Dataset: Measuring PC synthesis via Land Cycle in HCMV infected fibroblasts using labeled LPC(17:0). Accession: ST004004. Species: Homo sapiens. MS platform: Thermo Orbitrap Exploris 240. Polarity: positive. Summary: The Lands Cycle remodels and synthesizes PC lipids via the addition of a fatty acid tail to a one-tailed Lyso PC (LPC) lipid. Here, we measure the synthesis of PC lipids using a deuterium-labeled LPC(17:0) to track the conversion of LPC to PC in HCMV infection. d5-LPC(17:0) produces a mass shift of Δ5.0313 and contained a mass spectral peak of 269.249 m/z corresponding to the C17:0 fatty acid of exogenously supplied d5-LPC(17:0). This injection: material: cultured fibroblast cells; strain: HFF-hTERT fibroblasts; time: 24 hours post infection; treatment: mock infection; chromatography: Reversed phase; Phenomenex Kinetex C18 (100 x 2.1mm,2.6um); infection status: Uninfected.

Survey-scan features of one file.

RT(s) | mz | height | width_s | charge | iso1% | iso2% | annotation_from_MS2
509 | 763.7279 | 7.3e5 | 6 | 1 | 56 | 13 |
510 | 758.2209 | 2.1e6 | 4 | 1 | 56 | 40 |
511 | 612.5559 | 2.0e6 | 5 | 1 | 41 | 9 |
511 | 617.5112 | 1.8e6 | 5 | 1 | 39 | 9 |
511 | 696.6496 | 1.1e6 | 5 | 1 | 48 | 12 |
511 | 789.6843 | 8.7e5 | 11 | 1 | 57 | - | C45H93N2O6P [M+H]+
512 | 577.5189 | 1.2e6 | 5 | 1 | 39 | 8 | C37H69O4+
513 | 628.6024 | 2.3e6 | 4 | 1 | 42 | 9 | C42H78NO2+
513 | 646.6130 | 1.8e6 | 4 | 1 | 48 | 13 | C42H79NO3 [M+H]+
513 | 668.5948 | 1.0e6 | 4 | 1 | 41 | - |
513 | 822.6793 | 7.2e5 | 5 | 1 | 40 | 10 |
513 | 800.6966 | 6.4e5 | 4 | 1 | 52 | - |
515 | 801.6837 | 2.4e6 | 12 | 1 | 57 | 15 |
518 | 812.6966 | 2.7e6 | 4 | 1 | 52 | 15 |
518 | 834.6784 | 2.6e6 | 4 | 1 | 52 | 13 |
518 | 827.6992 | 2.1e6 | 12 | 1 | 52 | 16 |
518 | 816.6472 | 1.4e6 | 15 | 1 | 51 | 14 |
518 | 638.5716 | 7.2e5 | 7 | 1 | 44 | 11 |
519 | 684.6495 | 3.5e6 | 4 | 1 | 44 | 12 |
519 | 327.2893 | 1.1e6 | 4 | 1 | 23 | - |
519 | 313.2736 | 9.4e5 | 4 | 1 | 21 | - | C19H37O3+
519 | 600.5560 | 5.7e6 | 4 | 1 | 44 | 7 | DG 33:0, C36H70O5 [M+NH4]+
519 | 605.5113 | 5.4e6 | 4 | 1 | 40 | 8 |
519 | 565.5188 | 4.2e6 | 4 | 1 | 40 | 8 |
519 | 520.5088 | 7.4e5 | 5 | 1 | 38 | - | C34H66NO2+
519 | 616.6024 | 7.2e5 | 5 | 1 | 50 | 12 | Cer 41:2;O2, C41H79NO3 [M+H-H2O]+
519 | 698.2545 | 7.0e5 | 4 | 1 | 49 | 32 |
520 | 593.5979 | 3.5e6 | 4 | 1 | 45 | 8 | C38H77N2O2+
520 | 694.7179 | 7.4e5 | 4 | 1 | 52 | 11 |
520 | 730.6127 | 6.1e5 | 4 | 1 | 61 | 20 |
522 | 842.6624 | 7.5e5 | 17 | - | - | - | C48H92NO8P [M+H]+
524 | 548.5038 | 6.5e5 | 4 | 1 | 45 | - |
525 | 626.5717 | 1.5e6 | 4 | 1 | 38 | 11 |
526 | 631.5270 | 1.2e6 | 5 | 1 | 41 | 10 |
526 | 710.6653 | 7.2e5 | 4 | 1 | 59 | 16 |
526 | 591.5346 | 6.4e5 | 5 | 1 | 41 | - | C38H71O4+
526 | 803.6999 | 6.1e5 | 12 | - | - | - |
529 | 604.6026 | 2.7e6 | 4 | 1 | 43 | 9 |
529 | 622.6130 | 1.8e6 | 4 | 1 | 40 | 8 | Cer 40:1;O2, C40H79NO3 [M+H]+
529 | 644.5948 | 1.1e6 | 4 | 1 | 44 | 9 |
529 | 829.7153 | 7.4e5 | 12 | 1 | 55 | 15 |
530 | 848.6940 | 6.5e5 | 5 | 1 | 49 | 14 |
531 | 642.5663 | 1.6e7 | 5 | 1 | 43 | 9 |
531 | 726.6600 | 1.1e7 | 4 | 1 | 48 | 12 |
531 | 815.6992 | 8.1e6 | 12 | 1 | 50 | 15 |
531 | 647.5217 | 4.7e6 | 4 | 1 | 38 | 9 |
531 | 453.3938 | 2.8e6 | 5 | 1 | 27 | 5 | C28H53O4+
531 | 712.6445 | 1.9e6 | 6 | 1 | 49 | 15 |
532 | 481.4250 | 2.0e6 | 5 | 1 | 28 | 5 | C30H57O4+
532 | 684.6131 | 1.5e6 | 6 | 1 | 49 | 11 |
532 | 837.6808 | 1.2e6 | 13 | 1 | 47 | 13 | C47H95N2O6P [M+Na]+
532 | 832.2394 | 1.1e6 | 5 | 1 | 68 | 48 |
533 | 749.7485 | 1.9e6 | 4 | 1 | 58 | 15 |
533 | 841.7143 | 8.2e5 | 12 | 1 | 52 | 16 |
533 | 630.6179 | 9.6e6 | 4 | 1 | 46 | 10 | C42H80NO2+
533 | 648.6285 | 8.3e6 | 4 | 1 | 46 | 12 | Cer 42:2;O2, C42H81NO3 [M+H]+
533 | 614.5715 | 6.2e6 | 6 | 1 | 42 | 9 |
533 | 670.6105 | 4.1e6 | 5 | 1 | 47 | 11 |
533 | 327.2892 | 1.5e6 | 4 | 1 | 21 | - | C20H39O3+
534 | 619.5267 | 7.3e6 | 5 | 1 | 42 | 10 |
534 | 698.6651 | 4.5e6 | 6 | 1 | 46 | 11 |
534 | 684.6494 | 7.7e5 | 5 | 1 | 43 | - |
534 | 635.5008 | 7.0e5 | 5 | 1 | 40 | - |
535 | 579.5344 | 1.1e7 | 5 | 1 | 40 | 8 | C37H71O4+
539 | 624.6287 | 7.8e5 | 5 | 1 | 44 | 11 | Cer 40:0;O2, C40H81NO3 [M+H]+
540 | 640.5873 | 7.1e5 | 5 | 1 | 40 | - |
541 | 670.5978 | 4.6e6 | 7 | 1 | 45 | 9 | C40H80NO6+
541 | 754.6912 | 2.8e6 | 6 | 1 | 48 | 13 |
541 | 675.5528 | 1.1e6 | 6 | 1 | 41 | 9 |
541 | 740.6759 | 6.0e5 | 6 | 1 | 51 | - |
542 | 650.6444 | 1.5e6 | 4 | 1 | 50 | 11 |
543 | 618.6182 | 1.5e6 | 4 | 1 | 41 | 11 | C41H80NO2+
543 | 636.6288 | 1.1e6 | 4 | 1 | 40 | 10 |
543 | 658.6108 | 6.6e5 | 4 | 1 | 50 | - |
546 | 551.5398 | 8.6e5 | 4 | 1 | 40 | 9 |
546 | 569.5503 | 6.1e5 | 4 | 1 | 38 | - |
546 | 591.5322 | 9.9e5 | 4 | 1 | 38 | - |
546 | 644.6338 | 6.7e5 | 5 | 1 | 48 | - | Cer 43:2;O2, C43H83NO3 [M+H-H2O]+
547 | 628.5873 | 8.7e5 | 5 | 1 | 48 | 12 |
547 | 633.5426 | 8.2e5 | 5 | 1 | 50 | 9 |
553 | 638.6445 | 9.6e5 | 4 | 1 | 42 | 12 |
556 | 664.6600 | 6.0e5 | 5 | 1 | 53 | 12 |
557 | 632.6336 | 7.0e6 | 4 | 1 | 49 | 10 | C42H82NO2+
557 | 650.6442 | 5.7e6 | 4 | 1 | 46 | 11 | Cer 42:1;O2, C42H83NO3 [M+H]+
557 | 672.6261 | 3.4e6 | 4 | 1 | 42 | 10 |
557 | 751.7643 | 1.6e6 | 4 | 1 | 51 | 12 |
560 | 676.6595 | 6.1e5 | 4 | 1 | 49 | 15 |
560 | 670.5976 | 9.7e6 | 6 | 1 | 46 | 11 |
560 | 675.5527 | 2.6e6 | 5 | 1 | 46 | 9 |
560 | 481.4251 | 1.0e6 | 5 | 1 | 29 | 6 | C30H57O4+
561 | 754.6910 | 5.8e6 | 6 | 1 | 48 | 13 | C46H92NO6+
561 | 740.6757 | 1.2e6 | 6 | 1 | 51 | 16 |
561 | 712.6445 | 8.8e5 | 6 | 1 | 44 | 10 |
562 | 509.4562 | 1.0e6 | 6 | 1 | 31 | - | C32H61O4+
563 | 607.5655 | 2.3e7 | 4 | 1 | 44 | 9 |
563 | 647.5579 | 1.4e7 | 4 | 1 | 38 | 9 |
563 | 642.6026 | 9.8e6 | 4 | 1 | 41 | 9 |
563 | 726.6962 | 9.1e6 | 4 | 1 | 50 | 12 |
563 | 341.3049 | 2.3e6 | 5 | 1 | 24 | - | C21H41O3+
563 | 712.6807 | 1.4e6 | 4 | 1 | 46 | 13 |
563 | 1272.1276 | 1.3e6 | 3 | 1 | 83 | 42 |
563 | 684.6493 | 1.0e6 | 5 | 1 | 54 | 14 |
563 | 663.5320 | 1.0e6 | 5 | 1 | 45 | 8 |
566 | 652.6600 | 1.3e6 | 4 | 1 | 48 | 11 | Cer 42:0;O2, C42H85NO3 [M+H]+
574 | 698.6289 | 2.8e6 | 6 | 1 | 48 | 11 | C42H80O6 [M+NH4]+
574 | 782.7225 | 1.5e6 | 6 | 1 | 54 | 13 | C48H96NO6+
574 | 703.5843 | 6.7e5 | 6 | 1 | 49 | 15 |
577 | 647.4585 | 3.0e6 | 4 | 1 | 47 | 11 |
589 | 703.5841 | 1.6e6 | 6 | 1 | 49 | 12 |
590 | 698.6287 | 6.2e6 | 6 | 1 | 47 | 11 |
590 | 782.7223 | 3.6e6 | 5 | 1 | 52 | 14 |
590 | 768.7067 | 7.3e5 | 5 | 1 | 50 | 12 |
594 | 647.4583 | 7.6e6 | 5 | 1 | 45 | 10 |
606 | 726.6602 | 1.5e6 | 6 | 1 | 47 | 12 | C44H88NO6+
606 | 810.7538 | 7.9e5 | 5 | 1 | 53 | 17 |
618 | 726.6601 | 2.9e6 | 6 | 1 | 49 | 12 | C44H88NO6+
618 | 810.7536 | 1.8e6 | 5 | 1 | 54 | 16 |
618 | 731.6154 | 7.6e5 | 4 | 1 | 54 | 14 |
645 | 754.6911 | 1.3e6 | 5 | 1 | 52 | 13 | C46H92NO6+
645 | 838.7845 | 7.7e5 | 5 | 1 | 59 | 19 |
671 | 894.7531 | 2.5e6 | 5 | 1 | 67 | 20 |
671 | 978.8472 | 1.4e6 | 5 | 1 | 71 | 24 |
671 | 899.7084 | 6.9e5 | 5 | 1 | 53 | 21 |
675 | 880.7163 | 1.7e6 | 5 | 1 | 69 | 21 |
675 | 964.8106 | 1.0e6 | 4 | 1 | 72 | 29 |
685 | 870.7531 | 1.3e6 | 5 | 1 | 67 | 18 |
685 | 954.8473 | 7.8e5 | 5 | 1 | 70 | 27 |
687 | 820.7379 | 8.7e5 | 8 | 1 | 56 | 18 | TG 48:2, C51H94O6 [M+NH4]+
688 | 980.8628 | 5.0e6 | 7 | 1 | 74 | 27 |
688 | 966.8471 | 1.0e6 | 8 | 1 | 72 | 23 |
688 | 938.8154 | 6.3e5 | 7 | 1 | 68 | - |
689 | 896.7687 | 9.6e6 | 6 | 1 | 60 | 20 | TG 54:6, C57H98O6 [M+NH4]+
689 | 901.7240 | 2.4e6 | 5 | 1 | 59 | 17 |
691 | 688.6021 | 7.5e5 | 5 | 1 | 55 | 14 |
691 | 772.6956 | 7.3e5 | 5 | 1 | 52 | 17 |
694 | 846.7532 | 8.6e5 | 10 | 1 | 54 | 15 | TG 50:3, C53H96O6 [M+NH4]+
694 | 808.7379 | 6.8e5 | 7 | 1 | 50 | - |
701 | 796.7377 | 1.1e6 | 5 | 1 | 63 | - | TG 46:0, C49H94O6 [M+NH4]+
702 | 872.7687 | 7.8e6 | 6 | 1 | 58 | 18 |
702 | 956.8628 | 4.1e6 | 6 | 1 | 64 | 22 |
702 | 877.7240 | 1.8e6 | 7 | 1 | 62 | 18 |
702 | 942.8474 | 8.9e5 | 8 | 1 | 73 | 12 |
702 | 834.7534 | 8.3e5 | 10 | 1 | 58 | 19 | TG 49:2, C52H96O6 [M+NH4]+
702 | 880.8314 | 7.8e5 | 4 | 1 | 66 | 20 |
703 | 619.5419 | 7.6e5 | 4 | 1 | 44 | 15 |
704 | 714.6176 | 1.1e7 | 5 | 1 | 54 | 15 | CE 22:6, C49H76O2 [M+NH4]+
704 | 798.7112 | 7.5e6 | 5 | 1 | 60 | 19 |
704 | 719.5729 | 5.4e6 | 5 | 1 | 52 | 14 |
704 | 369.3515 | 3.6e6 | 11 | 1 | 32 | 4 |
704 | 784.6955 | 1.3e6 | 4 | 1 | 63 | 19 |
704 | 756.6642 | 9.9e5 | 5 | 1 | 55 | 14 |
704 | 735.5469 | 9.8e5 | 5 | 1 | 61 | 14 |
706 | 968.8627 | 1.2e6 | 7 | 1 | 71 | - |
707 | 898.7843 | 1.2e7 | 7 | 1 | 64 | 20 | TG 54:5, C57H100O6 [M+NH4]+
707 | 982.8784 | 5.7e6 | 7 | 1 | 70 | 23 |
707 | 822.7534 | 3.4e6 | 6 | 1 | 61 | 18 | TG 48:1, C51H96O6 [M+NH4]+
707 | 903.7395 | 2.7e6 | 7 | 1 | 61 | 19 |
707 | 906.8468 | 1.8e6 | 7 | 1 | 69 | 24 |
707 | 827.7088 | 8.0e5 | 7 | 1 | 51 | 19 |
707 | 940.8316 | 7.4e5 | 7 | 1 | 73 | - |
707 | 860.7686 | 7.2e5 | 11 | 1 | 59 | - | TG 51:3, C54H98O6 [M+NH4]+
709 | 645.5576 | 3.2e6 | 5 | 1 | 49 | 9 |
709 | 724.6959 | 1.6e6 | 5 | 1 | 59 | 12 |
709 | 640.6022 | 1.3e6 | 4 | 1 | 50 | 11 |
711 | 690.6177 | 1.7e6 | 5 | 1 | 41 | 12 | CE 20:4, C47H76O2 [M+NH4]+
711 | 774.7113 | 1.4e6 | 5 | 1 | 63 | 17 |
711 | 695.5730 | 1.1e6 | 5 | 1 | 47 | 13 |
713 | 932.8624 | 3.4e6 | 8 | 1 | 70 | 23 |
713 | 918.8469 | 8.1e5 | 7 | 1 | 71 | - |
713 | 853.7240 | 1.6e6 | 8 | 1 | 59 | 18 |
713 | 922.7840 | 1.1e6 | 6 | 1 | 62 | - |
714 | 848.7687 | 6.5e6 | 7 | 1 | 56 | 18 |
714 | 810.7534 | 2.1e6 | 4 | 1 | 53 | 15 |
714 | 894.8469 | 1.1e6 | 5 | 1 | 67 | 23 |
715 | 721.5886 | 2.8e6 | 4 | 1 | 52 | 15 |
715 | 786.7112 | 6.1e5 | 4 | 1 | 62 | - |
716 | 716.6333 | 5.5e6 | 4 | 1 | 54 | 13 | CE 22:5, C49H78O2 [M+NH4]+
716 | 800.7269 | 3.3e6 | 4 | 1 | 60 | 21 |
717 | 750.7113 | 2.3e6 | 5 | 1 | 55 | 15 |
717 | 666.6179 | 2.7e6 | 5 | 1 | 50 | 14 |
717 | 671.5733 | 2.6e6 | 5 | 1 | 53 | 11 |
718 | 948.8002 | 6.9e5 | 7 | 1 | 55 | - | TG 58:8, C61H102O6 [M+NH4]+
720 | 874.7843 | 1.1e7 | 7 | 1 | 66 | 19 |
720 | 958.8784 | 6.0e6 | 7 | 1 | 69 | 23 |
720 | 836.7687 | 4.3e6 | 7 | 1 | 57 | 16 | TG 49:1, C52H98O6 [M+NH4]+
720 | 920.8624 | 2.6e6 | 7 | 1 | 71 | 23 |
720 | 879.7396 | 2.5e6 | 7 | 1 | 65 | 19 |
720 | 944.8628 | 1.3e6 | 7 | 1 | 68 | 22 |
720 | 841.7240 | 1.1e6 | 7 | 1 | 53 | 19 |
720 | 916.8314 | 8.1e5 | 7 | 1 | 68 | - |
721 | 910.7842 | 6.2e5 | 6 | 1 | 65 | - | TG 55:6, C58H100O6 [M+NH4]+
722 | 924.7998 | 1.0e6 | 7 | 1 | 62 | - | TG 56:6, C59H102O6 [M+NH4]+
723 | 716.6334 | 7.7e5 | 4 | - | - | - |
723 | 800.7269 | 6.2e5 | 5 | 1 | 74 | 19 |
724 | 659.5733 | 9.0e5 | 5 | 1 | 51 | 12 |
726 | 900.7999 | 1.1e7 | 7 | 1 | 63 | 19 |
726 | 984.8941 | 5.5e6 | 7 | 1 | 71 | 25 |
726 | 862.7844 | 4.7e6 | 8 | 1 | 58 | 19 | TG 51:2, C54H100O6 [M+NH4]+
726 | 946.8785 | 2.7e6 | 8 | - | - | - |
726 | 905.7553 | 2.5e6 | 7 | 1 | 64 | 22 |
726 | 970.8784 | 1.2e6 | 8 | 1 | 84 | - |
726 | 867.7397 | 1.1e6 | 8 | 1 | 53 | 18 |
726 | 942.8474 | 7.9e5 | 8 | 1 | 55 | - |
726 | 742.6489 | 6.9e5 | 5 | 1 | 59 | - |
727 | 824.7691 | 5.1e6 | 5 | 1 | 59 | 19 |
727 | 908.8624 | 3.5e6 | 5 | 1 | 68 | 22 |
727 | 829.7244 | 1.2e6 | 5 | 1 | 54 | 14 |
727 | 894.8472 | 7.5e5 | 5 | 1 | 66 | 22 |
728 | 947.8819 | 1.9e6 | 8 | 1 | 33 | 8 |
729 | 912.7997 | 8.6e5 | 7 | 1 | 69 | - | TG 55:5, C58H102O6 [M+NH4]+
731 | 776.7269 | 2.2e6 | 5 | 1 | 56 | 17 |
731 | 692.6333 | 2.1e6 | 5 | 1 | 47 | 14 |
731 | 697.5886 | 1.8e6 | 5 | 1 | 46 | 12 |
731 | 855.8154 | 6.7e5 | 7 | 1 | 57 | 19 |
732 | 934.8780 | 7.7e6 | 7 | 1 | 67 | 21 |
732 | 855.7396 | 3.0e6 | 7 | 1 | 60 | 18 |
732 | 920.8626 | 1.7e6 | 7 | 1 | 59 | - |
732 | 892.8311 | 9.5e5 | 7 | 1 | 86 | 26 |
733 | 850.7843 | 1.6e7 | 6 | 1 | 58 | 17 |
733 | 888.7999 | 1.7e6 | 10 | 1 | 73 | 18 | TG 53:3, C56H102O6 [M+NH4]+
734 | 647.5732 | 4.0e6 | 5 | 1 | 43 | 11 |
734 | 726.7115 | 1.3e6 | 5 | 1 | 53 | 17 |
734 | 924.7997 | 1.1e6 | 5 | 1 | 61 | - | TG 56:6, C59H102O6 [M+NH4]+
734 | 1272.1581 | 9.0e5 | 4 | 1 | 97 | 44 |
734 | 642.6179 | 8.2e5 | 5 | 1 | 54 | 16 |
735 | 718.6489 | 1.6e6 | 5 | 1 | 58 | 16 | CE 22:4, C49H80O2 [M+NH4]+
735 | 802.7423 | 1.0e6 | 4 | 1 | 59 | 19 |
735 | 723.6042 | 7.7e5 | 5 | 1 | 63 | 13 |
737 | 960.8940 | 9.3e6 | 7 | 1 | 69 | 25 |
737 | 946.8784 | 2.2e6 | 7 | 1 | 68 | 28 |
737 | 918.8467 | 1.2e6 | 7 | 1 | 66 | - |
737 | 897.7291 | 6.0e5 | 7 | 1 | 72 | 22 |
738 | 876.7999 | 2.4e7 | 7 | 1 | 64 | 19 | TG 52:2, C55H102O6 [M+NH4]+
738 | 881.7552 | 3.3e6 | 7 | 1 | 57 | 20 |
738 | 950.8157 | 6.2e5 | 6 | 1 | 83 | - |
739 | 369.3515 | 2.5e7 | 5 | 1 | 27 | 4 | C27H45+
739 | 668.6335 | 1.8e7 | 5 | 1 | 48 | 13 | CE 18:1, C45H78O2 [M+NH4]+
739 | 673.5885 | 1.2e7 | 6 | 1 | 45 | 11 |
739 | 752.7269 | 9.1e6 | 5 | 1 | 56 | 15 |
739 | 1319.2343 | 8.0e6 | 3 | 1 | 109 | 54 |
739 | 1324.1895 | 4.1e6 | 5 | 1 | 104 | 50 |
739 | 738.7115 | 1.6e6 | 5 | 1 | 59 | - |
739 | 710.6802 | 1.3e6 | 5 | 1 | 53 | 15 |
739 | 881.8318 | 1.0e6 | 7 | 1 | 50 | 16 |
739 | 689.5625 | 8.9e5 | 7 | 1 | 55 | 13 |
739 | 843.8154 | 6.4e5 | 5 | 1 | 64 | - |
740 | 838.7844 | 1.0e7 | 5 | 1 | 65 | 20 | TG 49:0, C52H100O6 [M+NH4]+
740 | 922.8780 | 4.8e6 | 5 | 1 | 68 | 20 |
740 | 843.7396 | 1.4e6 | 5 | 1 | 66 | 21 |
740 | 908.8626 | 9.9e5 | 5 | 1 | 76 | 23 |
742 | 926.8154 | 1.5e6 | 8 | 1 | 76 | 24 | TG 56:5, C59H104O6 [M+NH4]+
742 | 1010.9095 | 7.3e5 | 7 | 1 | 76 | - |
743 | 986.9096 | 7.6e6 | 6 | 1 | 66 | 27 |
743 | 972.8940 | 1.9e6 | 6 | 1 | 62 | - |
744 | 902.8155 | 1.5e7 | 7 | 1 | 67 | 20 | TG 54:3, C57H104O6 [M+NH4]+
744 | 907.7708 | 3.2e6 | 7 | 1 | 61 | 20 |
744 | 944.8628 | 9.2e5 | 7 | 1 | 82 | - |
744 | 744.6646 | 8.6e5 | 5 | 1 | 46 | - |
744 | 923.7447 | 6.0e5 | 7 | 1 | 67 | 19 |
745 | 934.8781 | 1.9e6 | 7 | 1 | 66 | - |
745 | 869.8312 | 1.7e6 | 5 | 1 | 56 | 18 |
745 | 953.9253 | 1.0e6 | 5 | 1 | 54 | 15 |
745 | 864.8000 | 1.6e7 | 6 | 1 | 62 | 22 | TG 51:1, C54H102O6 [M+NH4]+
745 | 948.8941 | 8.4e6 | 5 | 1 | 71 | 23 |
745 | 869.7553 | 3.5e6 | 5 | 1 | 63 | 20 |
745 | 906.8466 | 9.9e5 | 6 | 1 | 64 | 23 |
745 | 885.7292 | 6.5e5 | 6 | 1 | 64 | 12 |
746 | 694.6489 | 2.6e6 | 5 | 1 | 50 | 14 | CE 20:2, C47H80O2 [M+NH4]+
746 | 699.6043 | 1.9e6 | 5 | 1 | 52 | 15 |
746 | 952.8315 | 6.8e5 | 7 | 1 | 68 | - | C61H110NO6+
747 | 778.7425 | 1.7e6 | 6 | 1 | 53 | 19 |
749 | 661.5889 | 1.5e6 | 5 | 1 | 48 | 10 |
750 | 890.8156 | 7.1e6 | 7 | 1 | 64 | 21 | TG 53:2, C56H104O6 [M+NH4]+
750 | 974.9097 | 3.8e6 | 6 | 1 | 71 | 27 |
750 | 895.7710 | 1.6e6 | 7 | 1 | 71 | - |
750 | 932.8624 | 6.2e5 | 7 | 1 | 65 | - |
752 | 857.8313 | 1.2e6 | 5 | 1 | 58 | 22 |
752 | 914.8154 | 7.8e5 | 16 | 1 | 62 | - | TG 55:4, C58H104O6 [M+NH4]+
752 | 941.9253 | 7.4e5 | 5 | 1 | 72 | 24 |
753 | 852.8001 | 2.0e7 | 5 | 1 | 64 | 19 |
753 | 936.8937 | 1.0e7 | 5 | 1 | 73 | 23 |
753 | 857.7554 | 4.5e6 | 5 | 1 | 59 | 19 |
753 | 873.7292 | 8.6e5 | 5 | 1 | 52 | 18 |
754 | 922.8782 | 2.1e6 | 6 | 1 | 68 | 25 |
754 | 894.8468 | 1.3e6 | 6 | 1 | 86 | - |
754 | 928.8311 | 1.5e6 | 11 | 1 | 57 | - | TG 56:4, C59H106O6 [M+NH4]+
754 | 1012.9253 | 6.9e5 | 14 | 1 | 65 | - |
755 | 720.6646 | 2.1e6 | 5 | 1 | 55 | 15 | C49H86NO2+
756 | 804.7582 | 1.5e6 | 5 | 1 | 67 | 20 |
756 | 725.6200 | 1.3e6 | 5 | 1 | 51 | 14 |
758 | 878.8156 | 1.9e7 | 5 | 1 | 62 | 21 | TG 52:1, C55H104O6 [M+NH4]+
758 | 962.9097 | 1.1e7 | 6 | 1 | 71 | 25 |
758 | 883.7710 | 4.3e6 | 6 | 1 | 63 | 22 |
758 | 948.8941 | 2.3e6 | 5 | 1 | 61 | - |
758 | 883.8468 | 1.6e6 | 6 | 1 | 62 | 21 |
758 | 920.8624 | 1.5e6 | 5 | 1 | 62 | - |
758 | 967.9411 | 9.5e5 | 6 | 1 | 69 | 21 |
758 | 916.8312 | 8.7e5 | 12 | 1 | 63 | - | TG 55:3, C58H106O6 [M+NH4]+
758 | 899.7449 | 8.4e5 | 6 | 1 | 59 | 24 |
761 | 954.8471 | 7.1e5 | 11 | 1 | 75 | - | TG 58:5, C61H108O6 [M+NH4]+
763 | 946.8784 | 6.0e5 | 7 | 1 | 73 | - |
763 | 904.8313 | 7.8e6 | 6 | 1 | 65 | 22 | TG 54:2, C57H106O6 [M+NH4]+
763 | 988.9254 | 4.5e6 | 7 | 1 | 68 | 26 |
763 | 675.6044 | 1.9e6 | 5 | 1 | 50 | 14 |
763 | 909.7866 | 1.8e6 | 6 | 1 | 62 | 19 |
763 | 974.9098 | 9.4e5 | 7 | 1 | 70 | - |
763 | 754.7427 | 8.3e5 | 4 | 1 | 62 | 14 |
764 | 871.8469 | 1.1e6 | 4 | 1 | 66 | 18 |
765 | 866.8157 | 1.7e7 | 5 | 1 | 64 | 20 |
765 | 871.7710 | 3.5e6 | 4 | 1 | 65 | 21 |
766 | 950.9097 | 9.6e6 | 6 | 1 | 70 | 24 |
766 | 936.8938 | 2.0e6 | 6 | 1 | 62 | 20 |
766 | 908.8623 | 1.3e6 | 5 | 1 | 69 | 25 |
766 | 887.7449 | 6.5e5 | 5 | 1 | 64 | 18 |
767 | 369.3515 | 1.9e6 | 8 | 1 | 33 | 4 |
768 | 701.6199 | 2.1e6 | 5 | 1 | 51 | 12 |
768 | 696.6646 | 1.9e6 | 4 | 1 | 49 | 12 |
768 | 780.7582 | 1.5e6 | 5 | 1 | 56 | 17 |
768 | 930.8468 | 1.3e6 | 12 | 1 | 70 | 20 |
768 | 942.8471 | 6.9e5 | 7 | 1 | 67 | - | TG 57:4, C60H108O6 [M+NH4]+
769 | 1014.9411 | 6.5e5 | 13 | 1 | 81 | 34 |
770 | 892.8314 | 6.3e6 | 5 | 1 | 64 | 20 |
770 | 976.9254 | 3.8e6 | 5 | 1 | 74 | 26 |
770 | 897.7870 | 1.4e6 | 5 | 1 | 72 | - |
770 | 934.8781 | 6.1e5 | 6 | 1 | 56 | - |
775 | 918.8469 | 1.3e6 | 7 | 1 | 62 | 19 | TG 55:2, C58H108O6 [M+NH4]+
775 | 1002.9412 | 8.2e5 | 7 | 1 | 76 | 28 |
777 | 908.8990 | 7.1e5 | 5 | 1 | 63 | 22 |
777 | 824.8057 | 6.5e5 | 5 | 1 | 59 | 16 |
777 | 880.8314 | 6.9e6 | 5 | 1 | 61 | 20 |
777 | 964.9255 | 4.4e6 | 5 | 1 | 76 | 25 |
777 | 885.7868 | 1.7e6 | 5 | 1 | 60 | 20 |
777 | 950.9100 | 1.1e6 | 5 | 1 | 66 | 22 |
777 | 922.8782 | 6.4e5 | 5 | 1 | 67 | 24 |
779 | 956.8629 | 7.4e5 | 10 | 1 | 73 | - | C61H114NO6+
781 | 850.8209 | 7.0e5 | 6 | 1 | 63 | 17 |
781 | 934.9144 | 6.9e5 | 5 | 1 | 68 | 24 |
781 | 906.8470 | 2.9e6 | 6 | 1 | 65 | 21 | TG 54:1, C57H108O6 [M+NH4]+
781 | 990.9411 | 1.8e6 | 6 | 1 | 77 | 28 |
782 | 911.8023 | 6.8e5 | 6 | 1 | 71 | 19 |
783 | 748.6958 | 1.2e6 | 5 | 1 | 57 | 13 |
783 | 832.7896 | 8.5e5 | 5 | 1 | 64 | 21 |
783 | 753.6511 | 7.2e5 | 5 | 1 | 57 | 17 |
787 | 932.8626 | 1.1e6 | 7 | 1 | 64 | 24 | C59H114NO6+
787 | 1016.9568 | 6.6e5 | 7 | 1 | 76 | 25 |
789 | 838.8210 | 1.1e6 | 5 | 1 | 55 | 16 |
789 | 922.9146 | 1.1e6 | 5 | 1 | 60 | 22 |
789 | 843.7763 | 6.0e5 | 5 | 1 | 63 | 17 |
790 | 894.8471 | 1.4e6 | 5 | 1 | 64 | 22 | TG 53:0, C56H108O6 [M+NH4]+
790 | 978.9411 | 1.0e6 | 5 | 1 | 78 | 29 |
794 | 920.8626 | 6.2e5 | 7 | 1 | 67 | 21 | TG 55:1, C58H110O6 [M+NH4]+
795 | 729.6515 | 7.6e5 | 5 | 1 | 61 | 15 |
795 | 808.7898 | 6.9e5 | 5 | 1 | 57 | 20 |
795 | 724.6962 | 6.4e5 | 5 | 1 | 60 | 19 |
800 | 936.9302 | 6.1e5 | 5 | 1 | 72 | 22 |
801 | 908.8627 | 1.4e6 | 5 | 1 | 61 | 22 |
801 | 992.9568 | 9.9e5 | 5 | 1 | 70 | 29 |
801 | 852.8366 | 6.3e5 | 4 | 1 | 53 | 16 |
809 | 776.7270 | 7.7e5 | 4 | 1 | 57 | 17 |
809 | 960.8943 | 7.8e5 | 7 | 1 | 66 | - | C61H118NO6+
821 | 752.7271 | 1.7e6 | 5 | 1 | 59 | 18 |
821 | 757.6824 | 1.7e6 | 5 | 1 | 57 | 15 |
821 | 836.8206 | 1.6e6 | 5 | 1 | 62 | 20 |
821 | 369.3515 | 1.1e6 | 5 | 1 | 29 | - |
846 | 780.7583 | 8.2e5 | 5 | 1 | 59 | 17 |
846 | 864.8519 | 7.9e5 | 5 | 1 | 65 | 22 |
846 | 785.7136 | 7.3e5 | 5 | 1 | 57 | 14 |
944 | 209.1172 | 6.2e5 | 45 | - | - | - | C12H17O3+
1000 | 209.1172 | 6.4e5 | 31 | - | - | - |
1012 | 209.1172 | 6.6e5 | 18 | 1 | 17 | - |
1021 | 209.1171 | 6.9e5 | 7 | - | - | - |
1025 | 441.2247 | 1.4e6 | 498 | - | - | - |
1036 | 209.1172 | 7.3e5 | 13 | - | - | - |
1039 | 489.2246 | 7.9e5 | 470 | - | - | - |
1042 | 381.1672 | 6.8e5 | 488 | - | - | - |
1043 | 399.1778 | 2.4e6 | 475 | - | - | - |
1044 | 423.2142 | 6.1e5 | 555 | - | - | - |
1050 | 209.1172 | 7.4e5 | 12 | - | - | - |
1060 | 358.2012 | 1.0e6 | 860 | - | - | - |
1074 | 394.2224 | 1.3e6 | 605 | - | - | - |
1074 | 209.1172 | 7.4e5 | 58 | - | - | - |
1075 | 436.2693 | 8.5e5 | 627 | - | - | - |
1080 | 493.4080 | 7.7e5 | 664 | - | - | - |
1085 | 492.4046 | 2.3e6 | 614 | - | - | - |
1112 | 376.2118 | 1.1e6 | 669 | - | - | - |
1120 | 209.1172 | 7.1e5 | 26 | - | - | - |
1152 | 209.1172 | 7.2e5 | 49 | - | - | - |
1208 | 209.1172 | 6.6e5 | 58 | - | - | - |
1251 | 209.1172 | 6.9e5 | 20 | - | - | - |
1285 | 413.2662 | 9.8e5 | 586 | - | - | - |
1285 | 209.1172 | 7.1e5 | 48 | - | - | - |
1620 | 256.2633 | 1.5e7 | 21 | 1 | 18 | 1 |
1634 | 284.2946 | 1.6e7 | 16 | 1 | 20 | 2 |
1649 | 391.2843 | 8.7e6 | 14 | 1 | 29 | 3 |
1649 | 492.4046 | 5.5e6 | 14 | 1 | 33 | 5 |
1649 | 413.2662 | 4.2e6 | 14 | 1 | 25 | 3 |
1649 | 478.3889 | 1.0e6 | 13 | 1 | 29 | - |
1649 | 450.3577 | 6.4e5 | 13 | 1 | 30 | - |
1654 | 338.3417 | 3.3e6 | 9 | 1 | 25 | 2 | C22H43NO [M+H]+
